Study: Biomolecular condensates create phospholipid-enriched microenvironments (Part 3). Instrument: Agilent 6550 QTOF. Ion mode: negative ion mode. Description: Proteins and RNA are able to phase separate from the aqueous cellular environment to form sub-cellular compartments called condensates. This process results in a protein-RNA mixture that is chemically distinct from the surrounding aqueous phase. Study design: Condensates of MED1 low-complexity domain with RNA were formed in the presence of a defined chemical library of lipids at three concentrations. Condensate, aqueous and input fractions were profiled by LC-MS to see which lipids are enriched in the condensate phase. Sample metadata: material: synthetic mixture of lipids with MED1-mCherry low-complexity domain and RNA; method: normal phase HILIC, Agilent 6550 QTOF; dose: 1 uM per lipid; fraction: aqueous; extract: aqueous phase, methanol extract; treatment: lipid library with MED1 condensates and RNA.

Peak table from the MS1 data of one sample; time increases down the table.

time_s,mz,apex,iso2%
87,280.151,2.1e4,-
87,700.435,1.9e4,-
87,355.061,1.7e4,-
87,387.991,1.6e4,-
88,341.161,3.8e4,-
88,545.186,3.7e4,-
88,271.227,3.6e4,-
88,353.063,3.6e4,-
88,369.301,2.9e4,-
88,365.247,2.8e4,-
88,426.270,2.8e4,-
88,599.489,2.7e4,-
88,303.993,2.2e4,-
88,442.213,1.8e4,-
88,193.087,1.5e4,-
88,279.160,1.5e4,-
89,355.285,2.7e4,-
89,551.241,2.7e4,-
89,157.124,2.5e4,-
89,343.133,2.3e4,-
89,488.236,2.2e4,-
89,347.007,1.8e4,-
89,354.009,1.7e4,-
90,346.158,3.5e4,-
90,442.267,3.1e4,-
90,448.173,2.7e4,-
90,241.144,2.1e4,-
90,347.198,2.0e4,-
90,327.181,1.9e4,-
90,361.145,1.6e4,-
90,311.221,1.6e4,-
90,244.990,1.5e4,-
90,449.179,1.5e4,-
91,207.139,3.2e4,-
91,285.207,2.6e4,-
91,349.212,2.6e4,-
91,314.065,2.5e4,-
91,351.224,2.5e4,-
91,327.254,2.4e4,-
91,615.482,2.4e4,-
91,354.201,2.2e4,-
91,237.150,1.9e4,-
91,429.017,1.2e4,-
92,209.155,3.2e4,-
92,223.134,2.5e4,-
92,250.910,2.4e4,-
92,194.991,2.1e4,-
92,214.971,2.1e4,-
92,300.010,2.1e4,-
92,467.290,2.1e4,-
92,201.994,1.7e4,-
92,359.003,1.6e4,-
92,373.013,1.6e4,-
92,409.000,1.4e4,-
93,418.273,2.9e4,-
93,418.919,2.7e4,-
93,363.159,2.3e4,-
93,434.266,2.2e4,-
93,408.307,2.1e4,-
93,130.993,1.6e4,-
93,349.142,1.6e4,-
93,433.219,1.4e4,-
93,243.087,1.4e4,-
93,192.991,1.4e4,-
93,185.020,1.3e4,-
94,627.137,3.5e4,-
94,328.169,2.6e4,-
94,132.954,2.2e4,-
94,273.129,1.6e4,-
94,330.164,1.5e4,-
94,180.990,1.3e4,-
95,919.229,3.7e4,-
95,367.982,3.5e4,-
95,431.220,3.3e4,-
95,426.991,3.0e4,-
95,171.067,2.8e4,-
95,621.129,2.4e4,-
95,658.064,1.9e4,-
95,162.020,1.7e4,-
95,273.096,1.7e4,-
95,135.971,1.5e4,-
95,399.179,1.5e4,-
95,236.130,1.5e4,-
95,283.036,1.4e4,-
95,441.007,1.4e4,-
95,225.010,1.3e4,-
96,399.954,2.2e4,-
96,329.037,2.1e4,-
96,631.480,2.0e4,-
96,197.013,1.4e4,-
96,225.043,1.3e4,-
97,335.044,3.3e4,-
97,381.009,3.2e4,-
97,424.985,3.0e4,-
97,298.034,2.5e4,-
97,248.021,2.0e4,-
97,418.064,1.9e4,-
97,941.209,1.9e4,-
97,328.030,1.6e4,-
97,356.034,1.6e4,-
97,448.031,1.3e4,-
97,266.030,1.3e4,-
98,213.007,2.8e4,-
98,267.016,1.8e4,-
99,366.992,3.2e4,-
99,316.041,2.1e4,-
103,261.073,2.9e4,-
110,252.942,3.3e4,-
110,319.114,2.7e4,-
112,257.925,3.7e4,-
112,482.048,2.6e4,-
116,275.124,3.2e4,-
118,96.960,3.6e4,-
118,252.016,3.6e4,-
118,329.155,3.0e4,-
118,306.183,3.0e4,-
118,132.955,2.9e4,-
118,197.013,2.9e4,-
118,235.005,2.8e4,-
118,358.054,2.7e4,-
118,253.145,2.5e4,-
118,391.009,2.2e4,-
119,340.046,3.3e4,-
119,182.022,3.1e4,-
119,225.032,2.2e4,-
120,328.169,2.7e4,-
121,325.043,2.4e4,-
121,68.996,2.2e4,-
122,346.159,2.2e4,-
122,259.001,2.2e4,-
122,266.135,2.0e4,-
123,506.344,2.8e4,-
123,239.128,2.2e4,-
123,257.925,2.1e4,-
124,342.001,3.7e4,-
124,272.187,3.4e4,-
124,507.339,3.3e4,-
124,276.932,3.0e4,-
124,252.942,2.6e4,-
124,328.051,2.5e4,-
124,258.171,2.5e4,-
125,329.922,3.3e4,-
125,144.992,2.1e4,-
127,307.032,1.6e4,-
128,340.003,1.7e4,-
129,491.325,2.3e4,-
129,289.266,2.0e4,-
129,441.333,1.7e4,-
130,218.942,2.3e4,-
130,456.352,2.1e4,-
134,314.067,2.0e4,-
136,440.873,1.7e4,-
136,380.906,1.4e4,-
138,193.980,1.8e4,-
139,389.193,1.7e4,-
140,390.187,2.3e4,-
141,170.992,2.4e4,-
141,220.940,1.6e4,-
142,195.977,2.3e4,-
143,142.974,3.7e4,-
143,376.225,2.2e4,-
143,89.970,1.7e4,-
143,404.066,1.7e4,-
144,396.317,3.5e4,-
145,214.145,3.3e4,-
145,96.922,2.5e4,-
145,398.314,2.3e4,-
145,369.007,1.8e4,-
145,433.218,1.7e4,-
145,138.924,1.6e4,-
145,411.034,1.5e4,-
145,807.547,1.5e4,-
146,809.561,2.6e4,-
146,351.047,2.3e4,-
146,204.995,1.5e4,-
146,347.147,1.4e4,-
147,82.961,2.2e4,-
149,386.017,3.3e4,-
149,87.973,2.6e4,-
149,307.025,2.6e4,-
150,129.014,3.0e4,-
150,413.978,2.9e4,-
150,415.975,1.6e4,-
150,385.013,1.2e4,-
151,70.946,2.1e4,-
152,72.943,1.5e4,-
153,230.041,1.3e4,-
154,534.003,2.3e4,-
154,330.164,1.3e4,-
154,294.181,1.1e4,-
155,387.081,1.6e4,-
155,198.978,1.2e4,-
156,267.017,1.2e4,-
157,591.057,2.2e4,-
157,255.089,1.7e4,-
157,325.035,1.4e4,-
157,222.951,1.1e4,-
158,95.976,3.5e4,-
158,119.035,1.9e4,-
159,214.038,2.1e4,-
